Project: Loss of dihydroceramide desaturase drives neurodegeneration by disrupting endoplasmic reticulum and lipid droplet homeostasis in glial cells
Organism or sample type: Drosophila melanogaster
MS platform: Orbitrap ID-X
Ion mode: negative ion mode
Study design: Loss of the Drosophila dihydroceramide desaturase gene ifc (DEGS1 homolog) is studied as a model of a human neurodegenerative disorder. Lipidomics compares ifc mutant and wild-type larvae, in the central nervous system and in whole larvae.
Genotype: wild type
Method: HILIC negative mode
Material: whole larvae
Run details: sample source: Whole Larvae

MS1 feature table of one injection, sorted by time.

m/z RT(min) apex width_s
114.020 8.08 1.7e4 28
136.052 8.08 1.3e4 19
114.936 8.08 1.3e4 4
96.960 8.09 1.8e5 4
141.021 8.10 5.3e4 3
96.960 8.12 1.2e5 6
114.056 8.12 8.3e4 3
92.025 8.12 2.1e4 2
116.929 8.12 2.0e4 15
116.072 8.13 2.6e4 4
157.052 8.13 2.1e4 7
156.946 8.17 5.7e4 3
92.026 8.17 1.9e4 5
98.025 8.18 3.4e4 10
113.036 8.18 2.4e4 3
212.989 8.20 1.4e5 2
90.971 8.20 2.7e4 3
827.271 8.20 1.5e4 13
129.019 8.21 4.3e4 3
85.030 8.23 3.4e4 4
116.072 8.23 2.9e4 15
294.993 8.23 2.8e4 9
82.030 8.23 1.7e4 5
173.009 8.25 6.3e4 4
85.030 8.25 4.5e4 3
103.040 8.25 3.3e4 9
168.999 8.27 6.5e4 8
99.020 8.27 6.3e4 5
95.006 8.27 5.3e4 8
90.971 8.27 4.9e4 4
597.045 8.27 1.8e4 6
173.489 8.27 1.3e4 9
173.009 8.28 7.8e4 2
89.025 8.28 7.7e4 5
405.017 8.28 6.2e4 6
147.030 8.28 4.8e4 7
114.996 8.28 4.1e4 7
246.978 8.28 2.8e4 7
74.994 8.28 2.3e4 8
213.990 8.28 2.2e4 9
228.967 8.28 1.9e4 7
406.018 8.28 1.2e4 5
420.994 8.28 1.2e4 6
126.989 8.29 1.4e5 8
388.953 8.29 1.5e4 8
129.019 8.29 6.6e4 9
85.030 8.29 4.0e4 3
103.040 8.29 3.8e4 26
180.067 8.30 1.5e5 2
128.035 8.30 1.4e5 20
341.108 8.30 1.3e5 2
133.014 8.30 1.1e5 1
259.023 8.30 9.9e4 1
87.009 8.30 9.6e4 8
96.970 8.30 8.0e4 2
130.087 8.30 7.3e4 7
78.959 8.30 7.0e4 2
112.052 8.30 5.0e4 9
231.000 8.30 4.4e4 7
97.041 8.30 4.2e4 13
167.021 8.30 3.4e4 4
217.016 8.30 2.6e4 8
113.036 8.30 2.5e4 29
145.062 8.30 1.7e4 2
154.062 8.30 1.5e4 4
90.010 8.31 4.7e4 202
135.045 8.31 4.1e4 34
74.025 8.31 4.0e4 7
86.975 8.31 2.5e4 2
130.041 8.31 1.6e4 11
173.488 8.31 1.3e4 4
191.028 8.32 1.8e4 3
87.009 8.33 7.1e4 4
175.025 8.34 9.1e4 10
83.025 8.35 4.0e4 5
98.025 8.35 3.5e4 6
93.001 8.39 2.4e4 12
74.025 8.40 3.3e4 74
94.981 8.41 2.0e5 7
111.009 8.43 1.9e5 9
98.025 8.43 2.9e4 3
744.087 8.44 1.5e4 4
214.937 8.45 3.1e4 57
130.041 8.46 1.2e4 9
86.975 8.47 3.8e4 19
93.001 8.49 2.6e4 11
119.025 8.50 3.5e4 8
94.981 8.51 1.8e5 2
94.981 8.54 1.8e5 5
130.041 8.54 1.2e4 3
88.041 8.55 9.9e4 4
350.920 8.55 4.9e4 20
112.052 8.56 4.1e4 11
157.052 8.56 1.7e4 6
78.959 8.57 1.6e4 3
128.035 8.58 1.1e5 3
97.041 8.59 3.8e4 11
119.025 8.59 3.0e4 2
94.981 8.60 1.8e5 3
123.902 8.60 1.6e4 5
97.041 8.67 3.6e4 2
101.024 8.67 1.5e4 8
196.939 8.68 3.9e4 39
123.902 8.68 1.8e4 17
91.030 8.69 3.9e4 7
119.025 8.69 3.2e4 7
157.052 8.69 1.7e4 5
97.041 8.70 3.6e4 5
116.072 8.70 2.2e4 4
78.959 8.70 1.4e4 6
93.001 8.72 2.4e4 8
130.041 8.72 1.3e4 5
94.981 8.75 1.8e5 12
178.051 8.75 1.0e5 18
92.025 8.75 1.9e4 14
112.986 8.75 1.6e4 8
116.025 8.75 1.5e4 34
100.986 8.75 1.4e4 30
173.009 8.76 6.0e4 15
116.072 8.76 2.0e4 4
112.052 8.78 3.9e4 4
93.001 8.78 2.3e4 4
166.054 8.79 1.4e4 14
78.959 8.79 1.3e4 4
129.019 8.81 5.6e4 11
91.030 8.82 3.6e4 3
157.052 8.84 1.5e4 3
128.035 8.85 9.4e4 6
88.041 8.85 8.5e4 3
85.030 8.85 1.2e4 7
116.929 8.87 1.4e4 11
112.052 8.88 3.8e4 7
157.052 8.92 1.8e4 6
116.929 8.93 1.4e4 12
91.030 8.94 4.0e4 7
135.045 8.95 3.4e4 3
94.981 8.96 1.7e5 3
230.530 8.96 7.7e4 3
130.041 8.96 1.3e4 18
93.001 8.97 2.2e4 2
96.960 8.98 4.4e4 16
141.021 8.99 4.3e4 9
91.030 8.99 4.2e4 39
123.902 8.99 1.6e4 6
94.981 9.00 2.0e5 10
462.067 9.00 1.3e5 6
128.035 9.00 1.2e5 13
230.530 9.00 1.1e5 2
112.052 9.00 4.3e4 7
103.040 9.00 3.2e4 8
116.072 9.00 2.5e4 6
101.024 9.00 1.6e4 14
231.032 9.00 1.5e4 8
78.959 9.00 1.2e4 3
92.025 9.01 2.0e4 19
157.052 9.01 1.9e4 4
119.025 9.02 3.4e4 3
100.986 9.02 1.7e4 7
230.530 9.03 1.2e5 4
178.051 9.03 1.0e5 14
121.041 9.03 2.2e4 31
101.024 9.03 1.7e4 3
95.025 9.03 1.4e4 17
119.025 9.04 3.1e4 6
134.047 9.04 1.9e4 44
307.151 9.05 1.3e5 12
89.025 9.05 7.0e4 5
123.902 9.05 1.5e4 5
98.025 9.06 3.1e4 5
112.986 9.06 1.8e4 14
118.051 9.06 1.4e4 18
113.036 9.08 2.3e4 12
157.052 9.09 1.7e4 4
87.009 9.09 1.4e4 6
116.025 9.10 1.7e4 30
92.025 9.13 1.8e4 4
196.939 9.17 3.4e4 11
113.036 9.17 2.1e4 8
130.041 9.17 1.2e4 6
92.025 9.18 1.8e4 3
135.945 9.20 2.3e4 43
234.924 9.21 1.4e4 134
111.009 9.22 1.7e4 23
94.981 9.25 1.7e5 7
178.051 9.26 9.5e4 6
148.040 9.26 1.8e4 177
92.025 9.26 1.7e4 11
93.001 9.27 2.7e4 9
157.052 9.27 1.8e4 10
178.051 9.30 9.2e4 8
98.025 9.31 2.9e4 4
100.986 9.31 1.6e4 10
94.981 9.33 1.8e5 7
157.052 9.33 1.7e4 3
116.072 9.35 2.3e4 22
157.052 9.38 1.6e4 3
128.035 9.39 1.0e5 6
130.041 9.39 1.2e4 7
94.981 9.40 1.8e5 6
178.051 9.40 9.7e4 6
